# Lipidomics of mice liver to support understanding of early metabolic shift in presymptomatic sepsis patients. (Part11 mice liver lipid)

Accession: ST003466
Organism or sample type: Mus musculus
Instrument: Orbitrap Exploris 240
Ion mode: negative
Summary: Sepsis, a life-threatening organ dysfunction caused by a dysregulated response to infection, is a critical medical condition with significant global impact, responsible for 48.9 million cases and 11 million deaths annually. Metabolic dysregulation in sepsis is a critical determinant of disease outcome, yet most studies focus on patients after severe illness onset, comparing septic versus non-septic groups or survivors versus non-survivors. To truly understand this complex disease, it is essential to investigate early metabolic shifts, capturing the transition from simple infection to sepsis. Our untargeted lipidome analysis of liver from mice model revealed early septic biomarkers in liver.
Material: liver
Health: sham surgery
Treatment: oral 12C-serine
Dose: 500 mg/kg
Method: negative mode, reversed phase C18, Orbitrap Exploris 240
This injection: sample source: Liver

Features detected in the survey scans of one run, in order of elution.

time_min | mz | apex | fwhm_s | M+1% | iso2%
7.59 | 637.148 | 2.3e5 | 5 | - | -
7.60 | 685.151 | 8.9e5 | 8 | - | -
7.60 | 201.071 | 4.2e5 | 14 | - | -
7.60 | 644.106 | 2.3e5 | 7 | - | -
7.60 | 639.127 | 2.1e5 | 9 | - | -
7.61 | 641.106 | 1.1e6 | 7 | 45 | -
7.61 | 877.123 | 5.7e5 | 8 | 84 | 76
7.61 | 742.538 | 3.2e5 | 12 | - | -
7.61 | 373.045 | 2.4e5 | 13 | 34 | -
7.61 | 200.643 | 2.3e5 | 9 | - | -
7.61 | 889.251 | 2.0e5 | 8 | - | -
7.61 | 200.637 | 1.4e5 | 6 | - | -
7.62 | 445.084 | 8.9e5 | 8 | - | -
7.62 | 674.134 | 1.9e5 | 5 | - | -
7.62 | 890.252 | 1.9e5 | 6 | - | -
7.62 | 200.894 | 1.4e5 | 7 | - | -
7.62 | 683.171 | 1.4e5 | 5 | - | -
7.62 | 638.147 | 1.3e5 | 7 | - | -
7.64 | 447.082 | 2.7e5 | 8 | - | -
7.64 | 640.127 | 1.7e5 | 6 | - | -
7.64 | 377.272 | 1.5e5 | 5 | - | -
7.64 | 491.090 | 1.4e5 | 5 | - | -
7.65 | 886.522 | 4.7e5 | 17 | - | -
7.65 | 643.106 | 4.2e5 | 7 | - | -
7.65 | 936.539 | 2.3e5 | 11 | 44 | -
7.66 | 446.085 | 3.2e5 | 9 | - | -
7.66 | 906.112 | 1.5e5 | 5 | - | -
7.67 | 871.183 | 1.1e6 | 10 | 74 | -
7.67 | 829.193 | 6.2e5 | 6 | 60 | 60
7.67 | 916.540 | 4.2e5 | 14 | 51 | 36
7.67 | 607.328 | 3.3e5 | 10 | 41 | -
7.67 | 857.117 | 1.5e5 | 6 | 73 | 57
7.67 | 938.474 | 1.4e5 | 8 | - | -
7.67 | 876.575 | 1.3e5 | 6 | - | -
7.67 | 828.196 | 1.3e5 | 5 | - | -
7.67 | 565.281 | 1.2e5 | 6 | - | -
7.68 | 938.534 | 9.1e5 | 10 | 43 | 19
7.68 | 854.522 | 6.6e5 | 14 | 51 | -
7.68 | 819.550 | 5.3e5 | 20 | 52 | -
7.68 | 1062.476 | 3.2e5 | 7 | 48 | -
7.68 | 887.529 | 2.7e5 | 16 | - | -
7.68 | 954.510 | 2.5e5 | 8 | 69 | -
7.68 | 949.507 | 1.3e5 | 11 | - | -
7.69 | 902.112 | 1.2e6 | 6 | 73 | 47
7.69 | 493.242 | 1.1e6 | 15 | - | -
7.69 | 793.169 | 9.6e5 | 7 | 74 | 86
7.69 | 1000.505 | 8.5e5 | 10 | 57 | 20
7.69 | 860.519 | 4.3e5 | 8 | 47 | 34
7.69 | 922.494 | 2.5e5 | 8 | 64 | 48
7.69 | 820.190 | 2.3e5 | 6 | 78 | 63
7.69 | 928.506 | 1.6e5 | 6 | - | -
7.69 | 815.539 | 1.5e5 | 6 | - | -
7.70 | 1130.463 | 1.4e5 | 9 | 75 | -
7.70 | 990.482 | 1.4e5 | 8 | 65 | -
7.71 | 688.492 | 5.5e5 | 8 | 42 | -
7.71 | 892.084 | 3.2e5 | 5 | 74 | 84
7.71 | 1068.494 | 2.6e5 | 7 | - | -
7.71 | 204.974 | 1.8e5 | 11 | - | -
7.71 | 1006.523 | 1.6e5 | 7 | - | -
7.71 | 1016.485 | 1.5e5 | 11 | 74 | -
7.73 | 252.997 | 2.1e5 | 10 | - | -
7.73 | 271.007 | 1.6e5 | 12 | - | -
7.74 | 341.049 | 2.9e5 | 8 | - | -
7.75 | 221.025 | 9.9e5 | 19 | - | -
7.75 | 299.002 | 6.0e5 | 10 | - | -
7.75 | 346.018 | 4.8e5 | 12 | - | -
7.76 | 494.245 | 3.4e5 | 14 | 24 | -
7.76 | 845.565 | 2.2e5 | 14 | - | -
7.76 | 228.960 | 2.0e5 | 9 | - | -
7.76 | 1094.506 | 1.7e5 | 9 | 62 | -
7.76 | 242.943 | 1.7e5 | 7 | - | -
7.76 | 942.555 | 1.6e5 | 12 | - | -
7.78 | 958.533 | 8.7e5 | 14 | 58 | -
7.78 | 1026.520 | 4.2e5 | 15 | 55 | 23
7.78 | 964.546 | 4.0e5 | 20 | 51 | 17
7.78 | 880.538 | 3.1e5 | 13 | 51 | -
7.79 | 912.536 | 2.0e5 | 12 | 65 | -
7.79 | 786.529 | 1.7e5 | 10 | 62 | -
7.79 | 854.061 | 1.4e5 | 6 | - | -
7.79 | 1088.491 | 1.4e5 | 14 | 52 | -
7.80 | 864.575 | 6.6e5 | 10 | - | -
7.80 | 939.161 | 2.5e5 | 9 | 93 | 76
7.80 | 828.473 | 1.5e5 | 12 | 49 | -
7.80 | 1156.477 | 1.2e5 | 13 | - | -
7.81 | 818.547 | 5.2e5 | 13 | - | -
7.82 | 872.119 | 7.2e5 | 3 | 57 | 46
7.82 | 249.978 | 6.0e5 | 3 | - | -
7.82 | 862.092 | 5.3e5 | 3 | 60 | 72
7.82 | 947.181 | 5.3e5 | 12 | 84 | -
7.82 | 235.926 | 4.4e5 | 3 | - | -
7.82 | 239.949 | 3.5e5 | 3 | - | -
7.82 | 231.932 | 3.0e5 | 11 | - | -
7.82 | 932.104 | 2.8e5 | 3 | 75 | 60
7.82 | 225.897 | 2.6e5 | 3 | - | -
7.82 | 950.180 | 2.1e5 | 14 | - | -
7.82 | 215.868 | 1.7e5 | 7 | - | -
7.82 | 925.439 | 1.4e5 | 8 | - | -
7.82 | 502.138 | 1.4e5 | 7 | - | -
7.82 | 371.066 | 1.3e5 | 10 | - | -
7.82 | 866.088 | 1.3e5 | 5 | 75 | -
7.82 | 207.837 | 1.3e5 | 4 | - | -
7.82 | 229.874 | 1.3e5 | 10 | - | -
7.82 | 512.166 | 1.3e5 | 10 | - | -
7.82 | 241.946 | 1.2e5 | 4 | - | -
7.82 | 217.866 | 1.2e5 | 4 | - | -
7.83 | 869.165 | 7.1e5 | 10 | 77 | 98
7.83 | 814.539 | 2.7e5 | 8 | 51 | -
7.83 | 970.170 | 1.2e5 | 13 | - | -
7.84 | 878.591 | 6.1e5 | 10 | 47 | 14
7.84 | 865.579 | 3.5e5 | 9 | 29 | -
7.84 | 815.176 | 3.0e5 | 9 | 81 | -
7.84 | 820.155 | 2.2e5 | 8 | 43 | -
7.84 | 960.539 | 1.9e5 | 14 | - | -
7.85 | 863.162 | 6.9e5 | 7 | - | -
7.85 | 864.163 | 6.3e5 | 6 | 75 | 41
7.85 | 803.105 | 5.8e5 | 8 | 79 | 63
7.85 | 872.488 | 3.1e5 | 9 | 53 | -
7.85 | 421.226 | 1.5e5 | 9 | - | -
7.86 | 877.122 | 2.8e5 | 11 | - | -
7.86 | 219.845 | 1.7e5 | 12 | - | -
7.86 | 883.433 | 1.6e5 | 9 | 87 | -
7.86 | 739.578 | 1.3e5 | 5 | - | -
7.86 | 343.994 | 1.3e5 | 15 | - | -
7.87 | 1478.023 | 7.0e5 | 7 | 90 | 45
7.87 | 874.482 | 6.7e5 | 10 | - | -
7.87 | 900.481 | 4.1e5 | 9 | - | -
7.87 | 852.492 | 2.7e5 | 9 | 62 | 32
7.87 | 942.469 | 1.5e5 | 9 | 56 | -
7.89 | 796.466 | 3.5e5 | 10 | 48 | 44
7.89 | 858.452 | 2.3e5 | 10 | 40 | -
7.89 | 773.533 | 1.8e5 | 9 | 50 | -
7.89 | 1066.411 | 1.5e5 | 10 | - | -
7.89 | 1026.159 | 1.2e5 | 3 | 85 | 86
7.90 | 998.423 | 2.5e5 | 10 | - | -
7.90 | 1004.439 | 2.3e5 | 13 | 46 | -
7.90 | 801.503 | 1.4e5 | 7 | - | -
7.91 | 936.452 | 7.1e5 | 10 | 48 | 13
7.91 | 836.474 | 4.4e5 | 10 | 45 | 18
7.91 | 875.486 | 3.2e5 | 10 | - | -
7.91 | 953.127 | 2.1e5 | 6 | - | -
7.94 | 1179.160 | 1.9e5 | 3 | - | -
7.95 | 1092.103 | 3.8e5 | 14 | 72 | 43
7.95 | 1100.133 | 3.2e5 | 10 | 92 | 68
7.95 | 999.426 | 1.3e5 | 10 | - | -
7.96 | 1030.093 | 1.2e6 | 13 | 90 | -
7.97 | 836.581 | 1.8e5 | 4 | - | -
7.97 | 1091.181 | 1.7e5 | 5 | - | -
7.98 | 1067.208 | 2.8e5 | 6 | - | -
7.98 | 1045.175 | 2.1e5 | 3 | - | -
7.98 | 372.901 | 1.6e5 | 8 | - | -
7.98 | 248.900 | 1.4e5 | 6 | - | -
7.99 | 1064.228 | 5.5e5 | 9 | - | -
7.99 | 1036.088 | 3.9e5 | 13 | - | -
7.99 | 288.936 | 2.8e5 | 9 | - | -
7.99 | 1035.156 | 2.2e5 | 10 | - | -
7.99 | 974.220 | 2.2e5 | 7 | - | -
7.99 | 1037.210 | 2.2e5 | 6 | 82 | -
7.99 | 1047.116 | 1.8e5 | 5 | - | -
7.99 | 731.177 | 1.7e5 | 4 | - | -
8.00 | 980.229 | 9.4e5 | 8 | 56 | 28
8.00 | 993.201 | 3.4e5 | 10 | - | -
8.00 | 997.123 | 3.1e5 | 8 | 69 | -
8.00 | 996.126 | 2.3e5 | 8 | - | -
8.00 | 995.127 | 1.9e5 | 10 | - | -
8.02 | 1079.112 | 3.1e5 | 6 | - | -
8.02 | 1028.192 | 2.7e5 | 10 | - | -
8.02 | 1089.183 | 2.3e5 | 6 | 82 | -
8.02 | 227.495 | 2.2e5 | 14 | - | -
8.02 | 1014.231 | 2.1e5 | 5 | - | -
8.02 | 237.812 | 1.9e5 | 10 | - | -
8.02 | 672.118 | 1.8e5 | 5 | - | -
8.03 | 1072.180 | 7.8e5 | 12 | 107 | 68
8.03 | 1065.221 | 5.6e5 | 8 | 60 | -
8.03 | 973.219 | 4.3e5 | 12 | - | -
8.03 | 317.072 | 4.1e5 | 7 | - | -
8.03 | 878.505 | 3.6e5 | 10 | - | -
8.03 | 994.202 | 3.5e5 | 9 | - | -
8.03 | 1049.115 | 2.5e5 | 8 | - | -
8.03 | 788.164 | 2.1e5 | 8 | - | -
8.03 | 238.312 | 1.8e5 | 8 | - | -
8.03 | 1068.207 | 1.8e5 | 6 | - | -
8.03 | 957.129 | 1.4e5 | 6 | - | -
8.04 | 995.198 | 5.7e5 | 12 | 74 | 55
8.04 | 1063.229 | 5.6e5 | 9 | - | -
8.04 | 201.071 | 4.9e5 | 14 | - | -
8.04 | 986.212 | 4.7e5 | 8 | 99 | 77
8.04 | 729.178 | 3.4e5 | 11 | - | -
8.04 | 655.159 | 2.4e5 | 8 | - | -
8.04 | 238.062 | 2.2e5 | 8 | - | -
8.04 | 1078.110 | 2.2e5 | 8 | - | -
8.04 | 315.057 | 2.0e5 | 10 | - | -
8.04 | 931.225 | 1.6e5 | 7 | - | -
8.05 | 669.119 | 1.1e6 | 8 | 57 | 39
8.05 | 299.043 | 8.0e5 | 8 | 32 | -
8.05 | 741.160 | 5.5e5 | 8 | 76 | -
8.05 | 985.212 | 4.3e5 | 8 | - | -
8.05 | 955.125 | 3.6e5 | 12 | - | -
8.05 | 582.068 | 3.2e5 | 7 | - | -
8.05 | 730.178 | 2.8e5 | 13 | - | -
8.05 | 863.493 | 2.8e5 | 8 | - | -
